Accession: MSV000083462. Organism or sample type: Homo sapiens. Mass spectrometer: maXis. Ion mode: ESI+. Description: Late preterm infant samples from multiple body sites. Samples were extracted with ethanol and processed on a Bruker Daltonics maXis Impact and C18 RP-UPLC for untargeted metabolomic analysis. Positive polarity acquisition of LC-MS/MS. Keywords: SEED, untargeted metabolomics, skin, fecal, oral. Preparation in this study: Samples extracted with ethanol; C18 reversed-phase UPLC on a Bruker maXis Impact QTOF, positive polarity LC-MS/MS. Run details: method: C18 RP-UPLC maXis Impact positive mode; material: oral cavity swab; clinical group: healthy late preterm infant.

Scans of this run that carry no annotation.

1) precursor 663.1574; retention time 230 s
- 70.070 | 33
- 86.102 | 58
- 101.077 | 25
- 110.078 | 52
- 136.084 | 100
- 159.123 | 21
- 169.144 | 46
- 183.159 | 47
- 197.140 | 33
- 199.192 | 94
- 205.130 | 53
- 211.156 | 30
- 227.187 | 54
- 230.126 | 24
- 252.124 | 43
- 280.183 | 45
- 282.196 | 25
- 298.192 | 21
- 334.202 | 22
- 351.197 | 27
- 365.225 | 22
- 379.195 | 23
- 402.742 | 18
- 445.292 | 17
- 448.251 | 36
- 464.250 | 20
- 519.296 | 26
- 540.828 | 24

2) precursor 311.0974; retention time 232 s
- 92.055 | 21
- 93.060 | 2
- 108.051 | 37
- 109.053 | 2
- 110.066 | 3
- 125.066 | 3
- 127.058 | 4
- 141.061 | 4
- 154.070 | 11
- 155.077 | 9
- 156.020 | 44
- 156.086 | 100
- 157.023 | 3
- 157.088 | 6
- 173.068 | 8
- 218.035 | 8
- 230.092 | 5
- 245.117 | 12
- 311.098 | 19

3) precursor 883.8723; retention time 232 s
- 136.083 | 58
- 169.143 | 79
- 183.159 | 63
- 197.140 | 61
- 199.192 | 75
- 205.129 | 99
- 211.156 | 62
- 227.188 | 58
- 230.126 | 70
- 252.122 | 44
- 280.180 | 100
- 282.197 | 49
- 298.193 | 57
- 341.236 | 49
- 365.226 | 55
- 426.257 | 60
- 445.290 | 43
- 448.254 | 63
- 540.827 | 57
- 572.361 | 86
- 572.863 | 63
- 589.354 | 71
- 589.854 | 44
- 729.444 | 81
- 753.449 | 47
- 804.478 | 52
- 862.523 | 86
- 863.523 | 43

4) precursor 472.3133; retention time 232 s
- 73.034 | 17
- 80.060 | 23
- 87.050 | 14
- 89.065 | 74
- 102.075 | 20
- 105.041 | 16
- 124.089 | 24
- 131.094 | 12
- 133.093 | 100
- 149.067 | 27
- 177.122 | 33
- 179.010 | 7
- 197.023 | 8
- 215.034 | 18
- 233.093 | 28
- 239.014 | 7
- 261.124 | 24
- 263.103 | 9
- 263.141 | 10
- 265.153 | 18
- 267.069 | 11
- 267.170 | 6
- 283.041 | 15
- 285.081 | 12
- 295.063 | 12
- 313.075 | 9
- 469.285 | 9
- 470.301 | 6

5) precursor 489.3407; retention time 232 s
- 80.060 | 8
- 87.048 | 11
- 89.065 | 86
- 102.073 | 16
- 124.087 | 12
- 131.077 | 8
- 133.094 | 100
- 144.085 | 19
- 146.102 | 11
- 149.069 | 7
- 151.049 | 8
- 155.109 | 9
- 166.098 | 8
- 174.085 | 9
- 177.122 | 56
- 210.126 | 9
- 215.035 | 10
- 221.150 | 12
- 233.092 | 13
- 240.125 | 11
- 251.091 | 8
- 277.112 | 9
- 277.156 | 12
- 279.170 | 14
- 281.148 | 8
- 281.185 | 10
- 301.114 | 8
- 303.101 | 10

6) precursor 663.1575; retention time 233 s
- 86.101 | 18
- 110.076 | 16
- 118.094 | 9
- 120.085 | 9
- 136.083 | 47
- 169.145 | 14
- 183.158 | 15
- 199.190 | 26
- 205.130 | 18
- 211.155 | 9
- 227.187 | 13
- 235.107 | 41
- 252.123 | 10
- 280.182 | 19
- 293.155 | 25
- 298.193 | 12
- 311.096 | 27
- 333.081 | 9
- 335.204 | 18
- 337.129 | 9
- 341.238 | 11
- 349.184 | 9
- 351.196 | 100
- 352.205 | 15
- 353.211 | 17
- 448.256 | 14
- 464.252 | 10
- 540.826 | 9

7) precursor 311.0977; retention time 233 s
- 92.055 | 23
- 93.060 | 2
- 108.051 | 40
- 109.054 | 3
- 110.066 | 4
- 125.066 | 3
- 127.057 | 4
- 141.061 | 4
- 149.068 | 2
- 154.070 | 12
- 155.077 | 8
- 156.020 | 38
- 156.086 | 100
- 157.023 | 3
- 157.088 | 6
- 173.068 | 8
- 218.035 | 7
- 230.092 | 4
- 245.117 | 10
- 311.098 | 14

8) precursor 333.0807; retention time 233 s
- 105.040 | 35
- 149.068 | 100
- 150.072 | 9
- 179.011 | 2
- 181.062 | 3
- 197.023 | 5
- 215.035 | 7
- 230.084 | 3
- 267.066 | 3
- 285.078 | 4
- 331.225 | 2

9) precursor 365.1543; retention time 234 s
- 105.040 | 33
- 105.076 | 8
- 109.070 | 10
- 110.075 | 11
- 149.069 | 18
- 153.098 | 11
- 156.088 | 13
- 157.103 | 9
- 159.126 | 9
- 161.000 | 13
- 179.011 | 27
- 195.115 | 9
- 197.023 | 51
- 215.035 | 100
- 231.138 | 9
- 233.094 | 10
- 249.062 | 10
- 251.139 | 64
- 265.157 | 9
- 267.067 | 17
- 283.043 | 10
- 285.080 | 32
- 293.152 | 9
- 335.203 | 12
- 347.205 | 16
- 349.216 | 44
- 363.198 | 14
- 365.157 | 71

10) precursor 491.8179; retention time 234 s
- 73.034 | 18
- 80.059 | 15
- 87.049 | 14
- 89.065 | 83
- 102.074 | 30
- 105.041 | 7
- 107.075 | 5
- 124.089 | 20
- 131.077 | 8
- 133.093 | 100
- 146.104 | 6
- 149.068 | 10
- 155.108 | 7
- 177.123 | 28
- 179.012 | 6
- 197.024 | 10
- 215.033 | 7
- 221.149 | 5
- 233.089 | 13
- 267.071 | 14
- 279.171 | 11
- 281.026 | 17
- 283.168 | 11
- 285.042 | 6
- 285.079 | 26
- 301.116 | 6
- 303.048 | 13
- 303.107 | 5

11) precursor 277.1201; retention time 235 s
- 93.075 | 3
- 95.053 | 2
- 95.091 | 2
- 105.039 | 4
- 105.076 | 3
- 107.054 | 2
- 107.092 | 4
- 109.108 | 1
- 119.079 | 4
- 120.089 | 2
- 121.099 | 1
- 122.093 | 2
- 123.090 | 2
- 133.108 | 2
- 134.107 | 1
- 135.122 | 2
- 143.086 | 1
- 145.107 | 2
- 149.107 | 2
- 163.037 | 1
- 165.149 | 4
- 179.012 | 3
- 197.022 | 3
- 204.186 | 2
- 214.174 | 3
- 215.037 | 3
- 232.184 | 10
- 277.120 | 100

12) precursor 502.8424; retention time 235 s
- 73.036 | 8
- 80.059 | 9
- 87.049 | 15
- 89.066 | 72
- 102.074 | 14
- 111.083 | 6
- 124.087 | 10
- 131.078 | 7
- 133.094 | 100
- 134.095 | 7
- 144.086 | 7
- 146.104 | 10
- 149.067 | 7
- 155.110 | 12
- 177.122 | 39
- 197.024 | 12
- 215.035 | 14
- 221.149 | 9
- 233.091 | 12
- 267.069 | 16
- 277.117 | 8
- 277.160 | 6
- 285.079 | 32
- 291.138 | 6
- 295.065 | 21
- 295.171 | 13
- 313.078 | 20
- 501.295 | 7

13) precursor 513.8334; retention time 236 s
- 73.034 | 17
- 89.065 | 89
- 102.073 | 19
- 109.106 | 8
- 124.088 | 22
- 131.075 | 9
- 133.094 | 100
- 135.124 | 14
- 137.104 | 7
- 144.087 | 12
- 146.102 | 11
- 155.108 | 10
- 175.158 | 8
- 177.122 | 46
- 193.168 | 14
- 221.152 | 11
- 233.090 | 31
- 267.071 | 7
- 275.128 | 6
- 277.117 | 6
- 283.041 | 10
- 301.088 | 7
- 301.119 | 7
- 303.134 | 16
- 305.150 | 22
- 306.157 | 8
- 511.270 | 8
- 511.305 | 10

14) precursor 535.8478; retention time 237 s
- 73.034 | 5
- 80.059 | 7
- 87.050 | 8
- 89.066 | 63
- 102.074 | 12
- 117.099 | 5
- 124.088 | 15
- 133.094 | 100
- 134.097 | 6
- 144.085 | 27
- 146.102 | 6
- 155.108 | 11
- 166.100 | 14
- 175.106 | 4
- 177.123 | 61
- 178.126 | 6
- 188.114 | 6
- 221.152 | 20
- 240.129 | 4
- 265.180 | 4
- 283.190 | 6
- 285.081 | 4
- 323.193 | 4
- 325.142 | 6
- 347.190 | 5
- 375.219 | 4
- 513.303 | 5
- 533.314 | 5

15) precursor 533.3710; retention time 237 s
- 73.033 | 5
- 80.060 | 8
- 87.050 | 9
- 89.066 | 63
- 102.075 | 13
- 124.088 | 10
- 131.080 | 4
- 133.094 | 100
- 134.096 | 7
- 144.085 | 20
- 146.102 | 6
- 155.109 | 10
- 166.100 | 9
- 177.123 | 42
- 218.108 | 4
- 221.149 | 12
- 233.089 | 6
- 239.161 | 4
- 240.128 | 6
- 249.127 | 4
- 251.096 | 7
- 277.118 | 8
- 284.154 | 4
- 305.154 | 5
- 321.186 | 7
- 323.163 | 4
- 325.145 | 5
- 513.301 | 6

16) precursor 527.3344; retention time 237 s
- 73.033 | 5
- 80.059 | 8
- 87.049 | 9
- 89.066 | 73
- 90.067 | 6
- 102.074 | 20
- 124.089 | 11
- 131.081 | 4
- 133.094 | 100
- 134.094 | 8
- 144.086 | 5
- 146.103 | 6
- 149.069 | 5
- 155.109 | 10
- 168.118 | 4
- 175.108 | 4
- 177.123 | 37
- 178.126 | 6
- 181.062 | 12
- 211.144 | 4
- 221.153 | 9
- 233.091 | 5
- 283.037 | 4
- 305.157 | 6
- 317.151 | 6
- 319.169 | 5
- 525.292 | 8
- 525.325 | 7

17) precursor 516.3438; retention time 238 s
- 73.033 | 6
- 87.049 | 3
- 89.065 | 32
- 102.075 | 7
- 105.039 | 4
- 124.088 | 8
- 133.094 | 31
- 149.067 | 4
- 155.108 | 3
- 177.122 | 7
- 181.058 | 4
- 215.037 | 5
- 233.093 | 12
- 234.096 | 3
- 285.084 | 4
- 291.103 | 3
- 291.176 | 3
- 305.154 | 100
- 306.152 | 15
- 307.129 | 6
- 307.168 | 8
- 307.201 | 6
- 309.179 | 4
- 317.160 | 3
- 318.155 | 3
- 318.189 | 9
- 513.295 | 7
- 514.282 | 4

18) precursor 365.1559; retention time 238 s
- 105.041 | 26
- 109.070 | 12
- 110.078 | 100
- 123.085 | 13
- 125.104 | 11
- 133.110 | 11
- 137.063 | 12
- 139.062 | 15
- 139.081 | 14
- 145.112 | 13
- 149.066 | 23
- 151.081 | 14
- 156.084 | 41
- 167.082 | 15
- 179.013 | 26
- 181.053 | 16
- 197.023 | 34
- 215.035 | 32
- 249.127 | 14
- 251.143 | 17
- 285.082 | 15
- 302.199 | 15
- 317.112 | 14
- 347.205 | 18
- 349.218 | 32
- 363.201 | 28
- 363.234 | 67
- 365.161 | 80

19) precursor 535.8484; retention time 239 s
- 73.033 | 5
- 80.060 | 11
- 87.050 | 8
- 89.065 | 59
- 102.075 | 28
- 105.042 | 5
- 111.080 | 9
- 124.089 | 18
- 131.079 | 7
- 133.094 | 100
- 134.095 | 5
- 144.086 | 6
- 146.103 | 14
- 151.045 | 5
- 155.108 | 6
- 166.101 | 4
- 177.122 | 32
- 221.149 | 5
- 233.089 | 4
- 265.120 | 7
- 277.113 | 6
- 281.190 | 4
- 323.166 | 5
- 325.143 | 29
- 325.182 | 8
- 326.149 | 7
- 337.120 | 6
- 533.307 | 5

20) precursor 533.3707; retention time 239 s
- 73.032 | 7
- 80.061 | 7
- 87.049 | 13
- 89.066 | 49
- 102.075 | 27
- 103.045 | 11
- 124.089 | 12
- 133.094 | 71
- 146.104 | 7
- 151.048 | 7
- 165.102 | 7
- 177.124 | 26
- 181.095 | 7
- 195.092 | 6
- 199.141 | 6
- 233.091 | 17
- 234.091 | 5
- 265.122 | 10
- 277.112 | 12
- 277.158 | 7
- 305.153 | 6
- 313.075 | 5
- 321.185 | 30
- 323.199 | 13
- 325.144 | 100
- 325.179 | 23
- 326.148 | 18
- 531.299 | 8

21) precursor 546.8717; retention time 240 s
- 73.033 | 3
- 80.060 | 3
- 87.050 | 5
- 89.066 | 27
- 102.073 | 6
- 124.088 | 6
- 131.078 | 3
- 133.093 | 31
- 134.097 | 3
- 144.086 | 3
- 146.103 | 3
- 155.110 | 3
- 177.122 | 17
- 221.149 | 3
- 233.093 | 17
- 234.093 | 3
- 335.200 | 4
- 337.123 | 100
- 338.127 | 17
- 545.319 | 3

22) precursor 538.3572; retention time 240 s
- 73.034 | 15
- 80.062 | 14
- 87.050 | 15
- 89.065 | 94
- 102.074 | 29
- 111.078 | 11
- 123.088 | 6
- 124.088 | 33
- 133.093 | 100
- 134.097 | 7
- 149.069 | 7
- 149.111 | 6
- 155.112 | 13
- 177.123 | 29
- 230.083 | 10
- 233.093 | 11
- 265.116 | 9
- 277.109 | 7
- 325.142 | 56
- 325.180 | 12
- 326.147 | 16
- 326.183 | 7
- 327.147 | 10
- 331.170 | 10
- 337.123 | 14
- 535.317 | 24
- 535.823 | 6
- 536.313 | 13

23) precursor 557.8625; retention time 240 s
- 87.051 | 13
- 89.065 | 70
- 90.070 | 9
- 102.073 | 8
- 124.086 | 15
- 133.094 | 100
- 134.097 | 7
- 144.085 | 32
- 146.103 | 9
- 149.069 | 6
- 155.110 | 13
- 166.099 | 11
- 175.106 | 6
- 177.123 | 43
- 178.126 | 5
- 181.057 | 5
- 188.115 | 10
- 221.151 | 21
- 233.090 | 10
- 259.100 | 10
- 277.114 | 13
- 347.203 | 8
- 349.184 | 14
- 349.212 | 10
- 351.198 | 6
- 555.230 | 5
- 555.312 | 5
- 556.321 | 5

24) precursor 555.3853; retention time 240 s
- 87.051 | 7
- 89.065 | 71
- 90.068 | 7
- 102.075 | 19
- 103.045 | 10
- 113.069 | 6
- 124.089 | 16
- 133.094 | 100
- 144.085 | 28
- 149.067 | 11
- 155.109 | 8
- 166.098 | 14
- 177.122 | 52
- 178.126 | 10
- 181.060 | 7
- 188.114 | 13
- 211.155 | 9
- 221.149 | 17
- 229.166 | 8
- 233.088 | 13
- 259.097 | 10
- 277.110 | 24
- 337.126 | 8
- 347.200 | 10
- 349.190 | 7
- 535.320 | 6
- 552.319 | 6
- 553.357 | 29

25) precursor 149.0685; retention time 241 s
- 77.044 | 24
- 95.055 | 36
- 96.058 | 2
- 105.042 | 100
- 106.043 | 9
- 149.068 | 18

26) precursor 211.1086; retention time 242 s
- 77.044 | 4
- 95.055 | 10
- 105.040 | 100
- 106.044 | 5
- 149.068 | 46
- 150.072 | 4

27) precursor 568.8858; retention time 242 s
- 73.035 | 4
- 80.058 | 6
- 87.049 | 10
- 89.066 | 62
- 90.068 | 6
- 102.074 | 15
- 105.040 | 9
- 111.078 | 3
- 124.088 | 18
- 131.079 | 8
- 133.094 | 100
- 134.097 | 11
- 144.087 | 10
- 146.103 | 8
- 149.069 | 4
- 155.109 | 9
- 163.048 | 3
- 166.100 | 3
- 175.107 | 3
- 177.123 | 54
- 184.083 | 5
- 199.136 | 4
- 221.150 | 7
- 261.118 | 5
- 285.091 | 8
- 287.075 | 4
- 337.122 | 3
- 567.324 | 11

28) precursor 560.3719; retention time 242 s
- 73.034 | 8
- 80.059 | 13
- 86.102 | 5
- 87.050 | 9
- 89.065 | 67
- 102.075 | 28
- 124.089 | 29
- 131.077 | 6
- 133.094 | 100
- 134.098 | 10
- 136.084 | 6
- 146.104 | 17
- 149.070 | 11
- 155.104 | 7
- 163.082 | 5
- 177.123 | 30
- 178.123 | 5
- 233.091 | 8
- 249.161 | 12
- 335.204 | 6
- 337.123 | 52
- 338.125 | 9
- 349.179 | 10
- 349.219 | 8
- 351.198 | 10
- 352.200 | 5
- 557.337 | 8
- 558.338 | 8

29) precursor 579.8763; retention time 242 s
- 80.059 | 5
- 87.049 | 9
- 89.066 | 62
- 102.074 | 10
- 124.089 | 15
- 131.082 | 4
- 133.094 | 100
- 134.099 | 5
- 144.086 | 33
- 146.103 | 10
- 149.070 | 4
- 155.109 | 5
- 166.101 | 16
- 175.109 | 4
- 177.122 | 53
- 188.115 | 8
- 221.151 | 8
- 265.161 | 6
- 267.175 | 15
- 283.191 | 5
- 337.122 | 11
- 338.125 | 4
- 351.195 | 4
- 365.156 | 5
- 366.159 | 8
- 367.164 | 5
- 371.130 | 16
- 435.241 | 5

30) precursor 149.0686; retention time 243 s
- 77.044 | 20
- 78.048 | 2
- 95.055 | 39
- 96.060 | 2
- 105.041 | 100
- 106.044 | 9
- 149.068 | 11

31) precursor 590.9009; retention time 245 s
- 73.035 | 7
- 80.062 | 7
- 87.050 | 16
- 89.066 | 67
- 90.068 | 8
- 102.074 | 27
- 107.055 | 15
- 124.087 | 19
- 131.057 | 7
- 131.076 | 7
- 133.062 | 6
- 133.094 | 100
- 144.086 | 11
- 146.101 | 6
- 155.109 | 14
- 166.100 | 7
- 175.106 | 6
- 177.122 | 59
- 187.125 | 6
- 189.135 | 7
- 199.140 | 8
- 221.150 | 7
- 233.095 | 6
- 277.114 | 7
- 307.185 | 14
- 337.124 | 6
- 349.211 | 7
- 589.343 | 8

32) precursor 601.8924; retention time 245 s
- 73.034 | 8
- 87.048 | 8
- 89.065 | 84
- 102.074 | 32
- 111.080 | 9
- 117.100 | 5
- 124.087 | 28
- 133.094 | 100
- 134.097 | 6
- 144.086 | 8
- 146.101 | 7
- 149.069 | 6
- 155.110 | 10
- 166.101 | 7
- 168.119 | 5
- 177.122 | 34
- 178.126 | 5
- 210.132 | 4
- 221.150 | 8
- 291.174 | 6
- 337.126 | 4
- 365.154 | 9
- 389.174 | 5
- 391.195 | 7
- 407.078 | 8
- 409.083 | 4
- 457.209 | 6
- 599.321 | 4

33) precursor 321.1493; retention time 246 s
- 81.075 | 19
- 99.052 | 26
- 105.041 | 26
- 119.092 | 22
- 123.089 | 66
- 149.105 | 24
- 157.114 | 19
- 163.038 | 19
- 163.121 | 21
- 167.079 | 19
- 179.011 | 29
- 181.111 | 25
- 208.112 | 23
- 211.031 | 21
- 215.036 | 31
- 233.089 | 32
- 305.190 | 25
- 319.138 | 29
- 321.151 | 100

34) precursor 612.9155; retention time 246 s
- 80.060 | 5
- 87.049 | 10
- 89.065 | 62
- 90.069 | 3
- 102.073 | 10
- 107.055 | 9
- 113.068 | 4
- 117.097 | 4
- 124.089 | 16
- 131.080 | 4
- 133.058 | 6
- 133.094 | 100
- 134.098 | 5
- 144.086 | 8
- 146.103 | 6
- 149.068 | 5
- 155.109 | 10
- 166.101 | 4
- 175.108 | 5
- 177.122 | 40
- 178.126 | 4
- 181.062 | 4
- 189.138 | 3
- 199.138 | 4
- 221.150 | 8
- 283.185 | 9
- 610.358 | 4
- 611.364 | 12

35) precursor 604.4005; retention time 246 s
- 73.034 | 17
- 80.060 | 15
- 87.047 | 5
- 89.066 | 82
- 90.069 | 8
- 102.074 | 32
- 103.043 | 6
- 111.082 | 7
- 123.050 | 6
- 124.088 | 34
- 131.078 | 7
- 133.093 | 100
- 134.097 | 11
- 146.103 | 16
- 149.068 | 8
- 155.110 | 21
- 175.108 | 6
- 177.122 | 36
- 221.151 | 9
- 289.156 | 6
- 291.172 | 11
- 293.149 | 5
- 307.167 | 5
- 337.126 | 14
- 365.158 | 13
- 391.194 | 7
- 393.169 | 5
- 601.362 | 11

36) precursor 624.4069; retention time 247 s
- 89.065 | 2
- 133.094 | 4
- 393.993 | 2
- 476.019 | 2
- 478.016 | 3
- 540.036 | 10
- 558.047 | 4
- 622.063 | 100

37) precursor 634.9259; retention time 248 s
- 73.035 | 5
- 80.059 | 7
- 87.049 | 11
- 89.065 | 63
- 102.072 | 16
- 107.077 | 4
- 117.097 | 6
- 124.089 | 8
- 131.077 | 4
- 133.093 | 100
- 134.097 | 5
- 144.083 | 9
- 146.103 | 3
- 155.109 | 15
- 166.099 | 5
- 175.109 | 8
- 177.121 | 52
- 178.125 | 4
- 188.113 | 3
- 199.138 | 4
- 221.149 | 10
- 321.148 | 4
- 321.184 | 3
- 323.167 | 3
- 323.198 | 7
- 337.124 | 5
- 349.182 | 5
- 633.374 | 13

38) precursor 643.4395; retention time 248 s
- 80.060 | 5
- 87.049 | 9
- 89.065 | 63
- 102.074 | 9
- 117.098 | 3
- 124.089 | 10
- 131.079 | 3
- 133.094 | 100
- 134.098 | 8
- 144.085 | 26
- 146.103 | 5
- 149.068 | 8
- 155.107 | 12
- 159.112 | 3
- 164.113 | 3
- 166.100 | 21
- 175.106 | 5
- 177.122 | 51
- 178.127 | 4
- 181.061 | 7
- 188.114 | 7
- 199.135 | 6
- 210.129 | 5
- 221.150 | 17
- 233.090 | 3
- 265.177 | 4
- 331.183 | 3
- 337.125 | 3

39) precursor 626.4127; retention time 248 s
- 73.034 | 2
- 80.059 | 4
- 87.049 | 5
- 89.065 | 23
- 102.074 | 11
- 103.045 | 2
- 124.087 | 10
- 133.094 | 37
- 144.085 | 2
- 146.101 | 4
- 151.046 | 9
- 155.109 | 5
- 167.079 | 3
- 175.105 | 2
- 177.122 | 14
- 181.059 | 3
- 212.114 | 3
- 229.168 | 6
- 281.166 | 2
- 331.972 | 2
- 419.225 | 2
- 477.017 | 3
- 541.036 | 8
- 542.037 | 3
- 622.057 | 4
- 623.063 | 100
- 623.369 | 4
- 624.063 | 26

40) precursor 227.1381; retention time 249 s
- 67.058 | 7
- 77.043 | 8
- 79.059 | 22
- 81.074 | 20
- 83.053 | 6
- 91.059 | 20
- 93.075 | 37
- 95.054 | 18
- 95.090 | 36
- 99.048 | 5
- 105.039 | 100
- 105.077 | 10
- 106.043 | 5
- 107.054 | 17
- 107.090 | 27
- 109.106 | 7
- 117.075 | 15
- 119.091 | 14
- 121.070 | 12
- 121.107 | 10
- 123.087 | 7
- 130.084 | 10
- 135.124 | 31
- 145.108 | 39
- 149.067 | 73
- 150.069 | 11
- 163.120 | 31
- 215.030 | 6

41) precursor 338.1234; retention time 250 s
- 95.090 | 18
- 97.071 | 29
- 105.040 | 39
- 107.092 | 22
- 109.070 | 18
- 123.086 | 33
- 133.107 | 19
- 135.086 | 27
- 137.103 | 33
- 149.066 | 24
- 149.102 | 28
- 159.088 | 24
- 160.999 | 18
- 163.038 | 23
- 165.101 | 40
- 179.010 | 20
- 197.023 | 43
- 199.159 | 18
- 207.150 | 20
- 215.034 | 83
- 267.064 | 20
- 285.080 | 27
- 319.217 | 23
- 320.197 | 19
- 335.195 | 32
- 336.202 | 100
- 338.124 | 66

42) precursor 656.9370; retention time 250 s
- 86.101 | 6
- 87.049 | 8
- 89.065 | 55
- 102.073 | 27
- 124.086 | 15
- 131.077 | 6
- 133.092 | 100
- 134.095 | 9
- 144.084 | 17
- 146.101 | 11
- 149.066 | 8
- 155.107 | 13
- 163.082 | 5
- 175.106 | 5
- 177.121 | 59
- 181.056 | 29
- 182.060 | 5
- 221.148 | 14
- 309.202 | 5
- 337.120 | 8
- 338.120 | 5
- 351.196 | 5
- 445.256 | 5
- 557.249 | 7
- 558.251 | 5
- 654.363 | 7
- 654.409 | 5
- 655.375 | 16

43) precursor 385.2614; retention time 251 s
- 70.070 | 12
- 95.059 | 7
- 107.092 | 9
- 112.092 | 19
- 115.091 | 12
- 116.077 | 30
- 123.087 | 8
- 130.103 | 19
- 133.107 | 7
- 140.085 | 6
- 147.124 | 19
- 149.067 | 9
- 149.104 | 7
- 151.082 | 5
- 153.098 | 7
- 158.101 | 25
- 165.136 | 8
- 175.127 | 100
- 193.132 | 15
- 210.161 | 8
- 215.035 | 8
- 262.191 | 7
- 282.097 | 6
- 307.212 | 6
- 308.201 | 17
- 350.222 | 10
- 383.258 | 6
- 385.262 | 84

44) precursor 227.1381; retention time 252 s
- 79.059 | 5
- 91.059 | 13
- 93.077 | 5
- 95.055 | 11
- 95.092 | 5
- 97.070 | 4
- 105.039 | 100
- 105.076 | 6
- 106.042 | 11
- 107.092 | 5
- 109.105 | 4
- 117.076 | 3
- 119.054 | 32
- 121.109 | 4
- 133.108 | 8
- 135.092 | 4
- 149.067 | 91
- 149.103 | 4
- 150.069 | 10
- 163.082 | 7
- 189.050 | 3
- 197.018 | 4
- 215.035 | 4

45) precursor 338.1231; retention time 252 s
- 95.093 | 18
- 97.072 | 18
- 105.040 | 49
- 106.079 | 19
- 107.055 | 24
- 109.066 | 20
- 137.100 | 16
- 138.062 | 22
- 163.038 | 22
- 163.084 | 18
- 165.143 | 16
- 179.011 | 29
- 194.126 | 24
- 197.025 | 35
- 208.125 | 17
- 215.032 | 100
- 244.145 | 18
- 267.070 | 17
- 285.077 | 34
- 290.235 | 17
- 336.200 | 30
- 336.271 | 25
- 338.122 | 55

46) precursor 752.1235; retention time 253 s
- 70.070 | 24
- 86.101 | 24
- 120.087 | 18
- 129.108 | 32
- 169.141 | 28
- 197.138 | 51
- 198.136 | 23
- 217.143 | 50
- 226.129 | 64
- 226.165 | 71
- 235.106 | 16
- 245.139 | 36
- 310.225 | 20
- 311.226 | 15
- 339.220 | 17
- 339.253 | 30
- 341.161 | 23
- 438.328 | 19
- 456.284 | 55
- 456.785 | 24
- 467.315 | 17
- 507.246 | 48
- 508.249 | 16
- 525.363 | 19
- 573.348 | 100
- 574.354 | 27
- 709.404 | 16
- 709.910 | 19

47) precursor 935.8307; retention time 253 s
- 70.069 | 16
- 101.076 | 27
- 157.141 | 30
- 169.141 | 17
- 200.111 | 29
- 201.097 | 22
- 218.124 | 49
- 226.129 | 72
- 226.165 | 17
- 233.139 | 21
- 243.157 | 28
- 323.185 | 41
- 325.202 | 19
- 354.193 | 100
- 355.195 | 18
- 414.253 | 93
- 415.257 | 20
- 453.267 | 36
- 552.341 | 18
- 613.368 | 32
- 613.868 | 19
- 711.438 | 17
- 784.493 | 17
- 889.558 | 52
- 890.062 | 62
- 890.564 | 40
- 905.525 | 22
- 906.534 | 16

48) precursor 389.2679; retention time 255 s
- 91.058 | 3
- 95.090 | 4
- 105.040 | 7
- 109.106 | 3
- 111.085 | 3
- 121.105 | 4
- 123.086 | 5
- 125.103 | 2
- 131.093 | 3
- 135.122 | 3
- 145.108 | 3
- 149.067 | 7
- 155.117 | 3
- 163.119 | 3
- 179.011 | 3
- 179.080 | 2
- 181.130 | 2
- 215.032 | 3
- 217.094 | 4
- 233.091 | 2
- 247.099 | 4
- 263.096 | 2
- 267.066 | 3
- 282.095 | 3
- 289.107 | 2
- 387.209 | 7
- 387.253 | 35
- 389.267 | 100

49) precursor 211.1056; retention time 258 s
- 77.043 | 4
- 95.053 | 10
- 105.039 | 100
- 106.042 | 6
- 149.067 | 43
- 150.069 | 3
- 165.984 | 2
- 168.001 | 10
- 194.019 | 2

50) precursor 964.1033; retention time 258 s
- 86.102 | 14
- 101.076 | 17
- 185.137 | 49
- 197.137 | 15
- 200.112 | 24
- 201.096 | 20
- 218.123 | 40
- 226.128 | 61
- 243.155 | 25
- 298.226 | 32
- 323.185 | 29
- 325.203 | 24
- 354.191 | 88
- 355.195 | 16
- 414.252 | 100
- 415.254 | 22
- 453.266 | 33
- 552.337 | 18
- 613.365 | 39
- 613.866 | 29
- 620.400 | 19
- 663.412 | 15
- 843.538 | 17
- 873.589 | 16
- 889.561 | 36
- 890.063 | 31
- 890.563 | 24
- 905.527 | 16

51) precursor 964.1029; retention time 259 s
- 86.102 | 20
- 101.075 | 19
- 185.137 | 40
- 198.133 | 15
- 200.112 | 20
- 201.096 | 22
- 218.123 | 43
- 226.128 | 60
- 226.165 | 14
- 233.138 | 15
- 243.155 | 26
- 298.224 | 24
- 323.186 | 28
- 325.201 | 28
- 354.192 | 88
- 355.196 | 17
- 414.251 | 100
- 415.256 | 20
- 453.265 | 33
- 552.338 | 20
- 613.362 | 36
- 613.869 | 27
- 620.404 | 16
- 873.595 | 15
- 889.558 | 33
- 890.063 | 35
- 890.565 | 20
- 905.523 | 16
